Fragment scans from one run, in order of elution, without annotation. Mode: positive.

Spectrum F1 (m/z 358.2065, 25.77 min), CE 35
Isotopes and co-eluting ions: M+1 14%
151.088 [100]
312.821 [16]
340.407 [5]

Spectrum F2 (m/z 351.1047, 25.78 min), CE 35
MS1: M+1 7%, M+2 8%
170.002 [16]
171.029 [24]
187.062 [27]
188.123 [24]
189.123 [41]
218.985 [15]
221.222 [78]
225.233 [15]
256.206 [17]
282.863 [23]
291.280 [18]
304.976 [75]
307.384 [16]
315.227 [27]
319.103 [58]
332.262 [19]
333.139 [100]
334.020 [14]

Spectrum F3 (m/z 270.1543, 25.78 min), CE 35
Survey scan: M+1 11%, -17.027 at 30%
150.977 [53]
151.983 [100]
153.028 [12]
225.149 [5]
229.111 [5]
242.183 [3]
252.238 [10]
252.900 [41]

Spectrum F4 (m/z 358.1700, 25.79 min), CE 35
150.981 [100]
312.766 [19]

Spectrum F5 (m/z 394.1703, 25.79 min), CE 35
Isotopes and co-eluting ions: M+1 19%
136.946 [3]
179.109 [12]
180.788 [13]
196.938 [100]
250.051 [3]
264.218 [5]
305.135 [3]
339.979 [4]
341.056 [9]
348.212 [8]
364.156 [14]
375.395 [5]
376.211 [11]
383.036 [3]
385.341 [6]

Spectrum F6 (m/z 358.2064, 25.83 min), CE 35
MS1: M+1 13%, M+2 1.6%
150.996 [100]
294.917 [4]
312.851 [14]
340.200 [5]

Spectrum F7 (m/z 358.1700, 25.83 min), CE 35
133.033 [3]
150.956 [100]
312.821 [17]
340.390 [4]

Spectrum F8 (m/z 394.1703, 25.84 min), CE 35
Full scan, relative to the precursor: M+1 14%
147.100 [6]
179.067 [39]
180.896 [10]
195.127 [4]
196.895 [100]
232.144 [3]
277.783 [3]
323.150 [7]
328.742 [6]
335.216 [5]
340.966 [16]
352.288 [10]
357.224 [5]
358.402 [59]
359.123 [10]
364.144 [14]
366.090 [7]
376.227 [37]

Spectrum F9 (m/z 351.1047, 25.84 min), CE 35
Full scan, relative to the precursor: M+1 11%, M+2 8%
126.906 [9]
187.036 [10]
187.965 [12]
189.026 [15]
221.175 [10]
225.023 [15]
252.850 [9]
256.034 [38]
273.042 [8]
285.265 [14]
301.340 [7]
305.060 [26]
308.127 [7]
315.055 [12]
319.048 [33]
323.015 [31]
331.093 [7]
333.213 [100]

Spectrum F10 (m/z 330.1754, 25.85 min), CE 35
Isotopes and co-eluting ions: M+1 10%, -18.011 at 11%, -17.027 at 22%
151.131 [14]
295.050 [6]
311.385 [8]
312.014 [6]
312.720 [100]

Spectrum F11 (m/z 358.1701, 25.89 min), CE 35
151.104 [100]
294.805 [4]
312.378 [4]
312.985 [13]

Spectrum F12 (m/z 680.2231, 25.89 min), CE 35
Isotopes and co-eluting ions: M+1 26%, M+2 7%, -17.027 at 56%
255.070 [28]
280.895 [20]
298.906 [66]
305.064 [13]
306.973 [40]
322.373 [13]
323.012 [23]
364.132 [47]
364.917 [100]
455.081 [14]
470.979 [16]
472.449 [20]
488.451 [14]
496.324 [14]
530.780 [23]
645.200 [13]
662.262 [76]
662.907 [33]

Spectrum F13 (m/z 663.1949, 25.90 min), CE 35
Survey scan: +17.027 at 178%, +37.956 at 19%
365.448 [16]
419.186 [20]
483.222 [23]
487.374 [10]
501.389 [25]
503.067 [21]
516.234 [55]
522.128 [13]
533.376 [55]
546.031 [20]
578.467 [17]
644.463 [100]
645.257 [20]

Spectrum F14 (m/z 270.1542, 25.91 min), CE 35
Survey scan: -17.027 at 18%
119.074 [3]
120.888 [4]
151.010 [41]
151.962 [100]
153.006 [28]
229.014 [20]
252.191 [36]
252.972 [51]

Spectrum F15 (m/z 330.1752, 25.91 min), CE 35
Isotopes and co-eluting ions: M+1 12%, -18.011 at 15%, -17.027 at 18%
151.066 [17]
196.044 [4]
294.871 [9]
312.031 [24]
312.720 [100]

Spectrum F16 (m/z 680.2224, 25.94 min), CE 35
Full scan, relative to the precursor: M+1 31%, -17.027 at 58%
254.957 [12]
281.049 [36]
298.832 [52]
305.072 [9]
306.887 [35]
322.678 [25]
340.726 [10]
364.294 [12]
364.928 [100]
454.652 [25]
470.691 [13]
472.165 [19]
472.832 [22]
530.458 [20]
644.227 [10]
660.838 [11]
662.195 [68]
662.988 [33]

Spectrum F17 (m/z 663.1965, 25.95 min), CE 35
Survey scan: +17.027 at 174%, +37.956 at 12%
287.081 [64]
299.246 [48]
353.111 [44]
405.032 [42]
419.055 [62]
438.821 [40]
449.320 [34]
452.392 [70]
457.078 [48]
501.236 [82]
533.230 [42]
557.276 [52]
569.180 [51]
577.316 [49]
603.400 [48]
619.115 [43]
642.693 [38]
644.483 [100]

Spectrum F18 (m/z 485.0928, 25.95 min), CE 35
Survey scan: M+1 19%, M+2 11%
337.047 [3]
355.027 [100]
467.178 [7]

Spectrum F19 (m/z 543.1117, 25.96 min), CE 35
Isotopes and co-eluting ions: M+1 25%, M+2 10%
233.019 [6]
309.043 [9]
310.098 [3]
319.121 [4]
336.988 [100]
337.974 [42]
413.043 [91]
414.082 [32]
525.088 [11]
526.167 [7]

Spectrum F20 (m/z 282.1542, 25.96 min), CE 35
84.938 [4]
162.883 [9]
179.924 [6]
229.014 [100]
263.242 [5]
264.322 [5]

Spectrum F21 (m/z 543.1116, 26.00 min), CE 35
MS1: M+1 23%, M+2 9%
233.077 [8]
309.093 [12]
319.084 [5]
336.282 [19]
337.020 [100]
412.229 [16]
413.047 [77]
525.154 [12]

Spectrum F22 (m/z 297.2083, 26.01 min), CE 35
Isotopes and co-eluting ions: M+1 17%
207.031 [6]
221.152 [19]
239.155 [11]
279.137 [100]

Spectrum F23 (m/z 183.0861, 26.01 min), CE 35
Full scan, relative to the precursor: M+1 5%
110.901 [3]
128.977 [11]
141.935 [10]
146.989 [56]
164.956 [100]

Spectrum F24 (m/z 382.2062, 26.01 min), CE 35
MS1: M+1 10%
137.024 [87]
184.939 [34]
220.095 [21]
236.914 [18]
251.235 [18]
291.312 [29]
292.269 [36]
293.031 [100]
311.078 [52]
316.669 [36]
334.813 [26]
337.184 [17]
338.143 [19]
341.119 [67]
346.367 [61]
358.821 [23]
365.258 [38]
372.743 [29]

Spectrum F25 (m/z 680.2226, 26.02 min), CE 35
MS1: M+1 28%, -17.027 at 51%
254.976 [23]
280.997 [14]
298.947 [56]
306.871 [69]
323.157 [23]
338.719 [25]
340.398 [34]
365.118 [48]
379.274 [10]
460.887 [18]
470.956 [26]
495.962 [21]
512.802 [10]
549.047 [13]
553.072 [12]
644.540 [21]
661.257 [24]
662.480 [100]

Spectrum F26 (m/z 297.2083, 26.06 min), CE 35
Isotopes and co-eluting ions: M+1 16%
207.121 [7]
221.128 [20]
239.285 [10]
279.141 [100]

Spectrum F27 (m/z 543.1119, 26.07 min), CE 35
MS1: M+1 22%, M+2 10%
233.105 [6]
309.008 [12]
319.084 [5]
336.239 [15]
337.059 [100]
412.247 [19]
413.023 [68]
525.198 [11]

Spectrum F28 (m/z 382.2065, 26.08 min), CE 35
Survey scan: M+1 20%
137.118 [51]
149.032 [31]
167.163 [100]
184.988 [35]
259.153 [5]
275.063 [8]
293.003 [59]
311.166 [50]
328.247 [6]
328.901 [19]
336.360 [12]
345.958 [8]
347.398 [5]
354.392 [16]
359.802 [27]
363.761 [21]
364.415 [40]
375.842 [21]

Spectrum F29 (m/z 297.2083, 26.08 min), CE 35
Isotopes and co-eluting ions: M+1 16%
207.147 [4]
208.188 [5]
221.110 [10]
222.077 [16]
239.117 [6]
240.225 [9]
279.157 [28]
280.196 [100]

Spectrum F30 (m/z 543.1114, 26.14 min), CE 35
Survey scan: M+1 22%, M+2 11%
233.032 [6]
309.109 [11]
319.196 [4]
336.220 [14]
336.990 [100]
412.178 [16]
413.049 [70]
525.150 [11]

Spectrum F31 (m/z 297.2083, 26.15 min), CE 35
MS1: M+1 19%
207.157 [7]
221.086 [22]
239.082 [11]
279.120 [100]

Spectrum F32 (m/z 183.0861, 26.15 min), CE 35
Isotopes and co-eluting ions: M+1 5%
68.960 [4]
110.905 [3]
128.987 [10]
141.973 [10]
146.946 [55]
164.904 [100]

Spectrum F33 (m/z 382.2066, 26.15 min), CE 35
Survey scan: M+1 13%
131.131 [10]
132.167 [8]
137.130 [23]
148.947 [55]
169.087 [16]
175.024 [10]
281.123 [8]
284.197 [9]
290.897 [13]
292.367 [18]
293.086 [27]
297.113 [14]
311.199 [26]
328.904 [54]
340.697 [9]
346.297 [22]
346.980 [24]
364.220 [100]

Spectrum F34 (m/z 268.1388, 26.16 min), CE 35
88.997 [13]
151.153 [4]
195.925 [5]
202.096 [4]
212.122 [5]
222.023 [12]
223.265 [4]
224.251 [8]
226.769 [8]
232.193 [11]
232.951 [69]
237.984 [10]
249.190 [5]
250.169 [77]
250.957 [100]
252.002 [6]
254.961 [5]
258.712 [7]

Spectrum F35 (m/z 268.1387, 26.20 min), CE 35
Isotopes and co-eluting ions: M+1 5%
89.004 [24]
182.154 [4]
196.906 [3]
211.912 [4]
214.954 [11]
223.081 [5]
226.985 [9]
232.970 [61]
240.139 [5]
249.839 [39]
250.840 [100]
258.979 [5]

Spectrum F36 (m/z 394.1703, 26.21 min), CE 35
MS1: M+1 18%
133.095 [8]
137.050 [8]
149.977 [5]
179.066 [27]
196.990 [100]
269.196 [7]
295.122 [5]
322.811 [6]
340.731 [12]
347.877 [18]
350.297 [6]
353.039 [5]
358.288 [43]
358.955 [29]
373.204 [6]
375.251 [13]
376.271 [32]
385.274 [6]

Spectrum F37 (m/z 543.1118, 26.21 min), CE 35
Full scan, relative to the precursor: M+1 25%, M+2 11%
233.053 [5]
309.080 [8]
319.084 [4]
337.021 [100]
338.030 [28]
413.043 [83]
414.057 [26]
525.115 [11]
526.200 [5]

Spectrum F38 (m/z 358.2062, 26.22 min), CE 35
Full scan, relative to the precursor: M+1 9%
133.004 [3]
151.060 [100]
312.930 [15]
340.288 [15]

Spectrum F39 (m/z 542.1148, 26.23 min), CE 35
232.122 [3]
233.058 [6]
308.056 [11]
309.098 [7]
318.025 [3]
319.106 [3]
336.034 [100]
337.058 [58]
412.002 [92]
413.032 [23]
524.188 [18]

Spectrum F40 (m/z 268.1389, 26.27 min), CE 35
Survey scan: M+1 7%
89.022 [22]
136.036 [8]
152.070 [3]
170.046 [3]
180.058 [4]
181.987 [10]
197.001 [12]
211.135 [5]
211.964 [6]
223.115 [9]
226.942 [13]
232.035 [11]
232.773 [81]
240.112 [10]
241.017 [4]
250.047 [100]
250.958 [85]
253.111 [8]

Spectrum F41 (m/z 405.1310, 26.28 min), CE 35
139.980 [6]
140.961 [100]
272.044 [5]
273.104 [67]

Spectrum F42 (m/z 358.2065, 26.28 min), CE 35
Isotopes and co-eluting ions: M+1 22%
150.999 [100]
312.782 [18]

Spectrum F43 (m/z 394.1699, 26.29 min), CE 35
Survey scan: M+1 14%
133.168 [21]
162.948 [8]
169.196 [7]
179.012 [45]
180.942 [39]
197.153 [100]
231.196 [13]
232.126 [11]
289.911 [10]
300.031 [11]
332.169 [9]
334.943 [21]
347.944 [17]
357.205 [10]
358.106 [22]
358.720 [61]
363.825 [10]
376.075 [42]

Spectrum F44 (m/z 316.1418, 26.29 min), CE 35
153.094 [7]
154.124 [13]
232.205 [6]
248.201 [8]
256.000 [16]
262.955 [42]
270.112 [8]
271.011 [8]
273.155 [17]
274.966 [14]
281.019 [32]
287.327 [6]
292.792 [18]
297.244 [19]
298.187 [100]
299.007 [59]
301.018 [10]
306.929 [15]

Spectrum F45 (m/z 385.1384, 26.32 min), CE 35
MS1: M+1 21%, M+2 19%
205.042 [10]
219.108 [6]
223.044 [12]
229.190 [5]
247.058 [7]
265.032 [70]
331.232 [4]
349.132 [19]
367.102 [100]

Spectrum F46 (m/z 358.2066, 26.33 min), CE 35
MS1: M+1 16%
151.049 [100]
312.812 [16]

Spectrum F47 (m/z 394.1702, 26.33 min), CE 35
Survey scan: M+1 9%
133.102 [17]
137.129 [11]
178.958 [31]
197.036 [100]
225.259 [6]
231.022 [13]
233.055 [5]
274.749 [6]
306.105 [5]
322.873 [6]
341.013 [22]
348.016 [6]
349.262 [18]
350.121 [10]
358.438 [39]
359.111 [12]
376.024 [22]
385.243 [6]

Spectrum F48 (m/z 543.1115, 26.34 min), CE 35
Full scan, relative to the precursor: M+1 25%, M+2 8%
233.126 [6]
309.095 [9]
309.993 [6]
319.047 [4]
336.351 [6]
337.014 [100]
338.062 [52]
339.151 [4]
413.043 [93]
414.069 [51]
525.152 [9]
526.253 [9]

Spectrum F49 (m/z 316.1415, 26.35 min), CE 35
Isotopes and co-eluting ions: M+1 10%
154.063 [21]
220.170 [14]
228.261 [33]
235.281 [44]
250.290 [14]
253.221 [15]
256.804 [15]
263.010 [50]
272.259 [14]
273.308 [20]
274.197 [19]
274.980 [32]
276.213 [37]
280.348 [51]
281.118 [18]
283.965 [28]
300.853 [19]
307.043 [100]

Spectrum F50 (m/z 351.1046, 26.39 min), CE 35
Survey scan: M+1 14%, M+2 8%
122.913 [5]
127.048 [4]
143.075 [5]
151.896 [5]
152.973 [6]
189.073 [4]
217.053 [5]
220.067 [11]
251.190 [8]
253.159 [6]
261.897 [7]
267.139 [7]
291.034 [7]
293.361 [6]
304.827 [7]
308.028 [10]
315.055 [20]
333.162 [100]

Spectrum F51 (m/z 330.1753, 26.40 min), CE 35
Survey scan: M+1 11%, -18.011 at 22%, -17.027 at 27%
151.039 [24]
311.877 [12]
312.769 [100]

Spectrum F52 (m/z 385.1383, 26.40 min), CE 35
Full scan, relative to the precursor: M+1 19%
147.077 [3]
205.086 [10]
219.111 [6]
222.993 [12]
229.091 [4]
246.999 [9]
265.067 [62]
331.257 [4]
349.141 [18]
367.114 [100]

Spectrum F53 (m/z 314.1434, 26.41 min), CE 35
117.111 [3]
134.175 [19]
134.848 [100]
152.088 [14]
203.059 [3]
226.286 [5]
233.160 [4]
250.296 [6]
268.184 [3]
269.278 [6]
271.107 [22]
272.004 [7]
273.010 [5]
278.895 [38]
285.060 [6]
286.291 [17]
300.088 [20]
304.903 [21]

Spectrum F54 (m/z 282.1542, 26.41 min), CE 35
85.031 [6]
145.003 [5]
180.077 [8]
199.884 [6]
219.090 [4]
228.042 [14]
228.868 [100]
235.978 [10]
237.134 [3]
254.179 [6]
264.291 [24]
265.159 [13]
273.058 [4]

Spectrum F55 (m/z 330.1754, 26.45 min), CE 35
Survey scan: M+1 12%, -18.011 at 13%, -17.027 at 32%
151.065 [30]
312.281 [43]
312.999 [100]

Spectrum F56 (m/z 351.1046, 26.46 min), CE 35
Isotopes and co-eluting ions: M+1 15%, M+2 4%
124.053 [11]
189.097 [20]
195.092 [13]
201.085 [13]
215.110 [23]
217.156 [10]
243.279 [6]
261.021 [13]
277.070 [26]
287.100 [25]
305.109 [8]
307.319 [12]
314.921 [12]
319.242 [12]
332.199 [13]
333.224 [100]
336.235 [13]
342.227 [8]

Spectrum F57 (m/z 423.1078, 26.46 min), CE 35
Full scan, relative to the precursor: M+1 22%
170.991 [33]
261.036 [100]
405.135 [9]

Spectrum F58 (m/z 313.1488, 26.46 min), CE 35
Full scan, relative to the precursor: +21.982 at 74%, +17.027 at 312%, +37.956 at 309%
124.844 [4]
147.084 [8]
151.072 [83]
164.898 [7]
167.047 [17]
172.045 [4]
183.005 [11]
241.079 [6]
243.061 [4]
267.335 [14]
271.242 [10]
277.054 [8]
278.063 [5]
283.882 [4]
284.800 [9]
291.220 [5]
295.130 [100]
304.203 [13]

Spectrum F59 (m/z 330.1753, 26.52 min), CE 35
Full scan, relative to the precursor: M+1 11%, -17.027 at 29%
151.047 [23]
312.147 [10]
312.803 [100]

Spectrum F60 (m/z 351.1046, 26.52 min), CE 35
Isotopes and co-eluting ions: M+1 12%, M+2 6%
155.001 [7]
167.080 [10]
182.996 [6]
187.021 [27]
188.068 [11]
189.110 [56]
193.211 [15]
219.057 [42]
233.266 [19]
241.828 [5]
263.225 [11]
273.000 [5]
291.097 [20]
305.125 [42]
315.351 [6]
323.100 [18]
330.767 [6]
333.262 [100]

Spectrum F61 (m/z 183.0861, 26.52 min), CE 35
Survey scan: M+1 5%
68.958 [4]
98.950 [3]
128.994 [11]
141.981 [8]
146.958 [55]
164.935 [100]

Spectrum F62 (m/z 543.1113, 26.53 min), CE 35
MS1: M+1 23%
233.023 [6]
309.201 [8]
319.011 [5]
336.237 [14]
337.033 [100]
412.001 [11]
413.028 [77]
525.129 [12]

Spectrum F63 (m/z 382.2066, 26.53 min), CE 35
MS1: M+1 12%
120.878 [22]
131.044 [11]
149.066 [36]
166.888 [100]
169.083 [7]
217.922 [10]
220.140 [15]
265.702 [10]
292.298 [20]
293.111 [58]
310.935 [56]
328.846 [28]
337.280 [18]
345.692 [7]
346.309 [11]
347.347 [11]
373.017 [18]
373.711 [10]

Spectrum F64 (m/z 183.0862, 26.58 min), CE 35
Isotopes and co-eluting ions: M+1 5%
68.929 [3]
110.957 [4]
129.026 [9]
141.920 [8]
146.944 [56]
164.964 [100]

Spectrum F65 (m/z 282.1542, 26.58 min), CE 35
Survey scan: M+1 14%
85.011 [9]
162.966 [8]
211.017 [4]
228.981 [100]
246.077 [5]
246.752 [43]
264.209 [6]

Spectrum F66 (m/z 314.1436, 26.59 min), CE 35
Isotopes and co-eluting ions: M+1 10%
134.902 [32]
295.202 [3]
296.748 [100]

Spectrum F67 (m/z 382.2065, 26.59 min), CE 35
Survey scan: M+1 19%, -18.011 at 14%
121.022 [17]
137.026 [9]
149.033 [30]
151.161 [6]
166.974 [100]
169.072 [12]
203.156 [7]
265.304 [5]
310.268 [8]
311.132 [25]
323.393 [8]
328.813 [24]
346.314 [11]
346.984 [28]
363.219 [14]
364.157 [33]
364.952 [13]
373.792 [7]

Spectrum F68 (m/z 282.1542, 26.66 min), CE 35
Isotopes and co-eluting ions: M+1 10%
84.976 [11]
163.049 [8]
210.988 [5]
228.874 [100]
246.958 [32]
264.211 [4]

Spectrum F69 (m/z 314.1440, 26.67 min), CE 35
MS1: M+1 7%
134.979 [29]
295.179 [3]
296.772 [100]

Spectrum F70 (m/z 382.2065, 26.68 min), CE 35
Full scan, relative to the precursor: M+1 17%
121.030 [8]
131.070 [14]
148.958 [46]
165.166 [4]
166.933 [100]
168.951 [10]
184.811 [3]
191.007 [5]
203.056 [3]
293.025 [18]
310.736 [34]
316.391 [6]
323.177 [4]
328.791 [30]
346.245 [21]
347.142 [21]
364.410 [16]
369.704 [7]

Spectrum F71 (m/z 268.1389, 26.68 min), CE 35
88.942 [15]
96.938 [4]
170.049 [6]
182.184 [11]
186.078 [4]
196.023 [4]
204.032 [6]
208.053 [6]
211.889 [7]
215.030 [8]
222.237 [6]
226.921 [4]
233.226 [7]
240.000 [12]
249.838 [43]
250.906 [100]
253.060 [6]
259.753 [7]

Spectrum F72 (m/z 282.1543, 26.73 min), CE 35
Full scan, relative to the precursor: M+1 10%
84.936 [9]
211.058 [6]
228.964 [100]
264.077 [9]
264.977 [6]

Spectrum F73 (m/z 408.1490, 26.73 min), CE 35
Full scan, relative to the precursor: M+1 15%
211.036 [100]
245.216 [4]
390.285 [3]
399.052 [19]
399.908 [3]

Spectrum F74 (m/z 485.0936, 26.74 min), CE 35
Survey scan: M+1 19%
337.070 [4]
355.019 [100]
467.085 [7]

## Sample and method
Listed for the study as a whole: Petroselinum crispum, blank sample
Acquired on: LTQ-FT (Thermo Fisher Scientific)
This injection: tissue: shoot; organism: Petroselinum crispum; cultivar: Paramount
Project: LC-MS analysis of parsley
Accession: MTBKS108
